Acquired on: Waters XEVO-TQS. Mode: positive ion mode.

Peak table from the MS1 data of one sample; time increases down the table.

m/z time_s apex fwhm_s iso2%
194.261 358 8.4e6 65 -
193.941 358 8.1e6 71 -
178.380 358 7.9e6 104 -
194.133 358 7.8e6 43 -
194.325 358 7.5e6 67 -
193.684 358 6.7e6 35 -
193.812 358 6.7e6 61 -
73.803 358 6.6e6 90 -
178.444 358 6.4e6 102 -
320.981 358 6.3e6 20 -
181.902 358 5.5e6 22 -
320.725 358 5.3e6 18 -
221.924 358 5.0e6 22 -
297.162 358 4.5e6 10 -
299.083 358 4.4e6 10 -
253.300 358 4.4e6 12 -
150.075 358 4.3e6 35 -
182.414 358 4.3e6 29 -
252.276 358 4.2e6 8 -
362.407 358 4.0e6 16 -
145.977 358 3.8e6 29 -
281.538 358 3.4e6 8 -
214.176 360 2.9e7 6 -
214.112 360 2.8e7 6 -
214.048 360 2.7e7 6 -
213.919 360 2.6e7 6 -
213.983 360 2.6e7 6 -
214.368 360 2.4e7 6 -
214.304 360 2.3e7 10 -
213.855 360 2.1e7 8 -
321.301 360 1.0e7 20 -
100.380 360 8.3e6 84 -
321.045 360 7.1e6 20 -
251.699 360 5.5e6 33 -
55.935 360 5.5e6 59 -
252.980 360 4.7e6 12 -
299.275 360 4.3e6 14 -
171.336 360 3.9e6 24 -
74.187 362 6.8e6 67 -
216.865 362 5.1e6 27 -
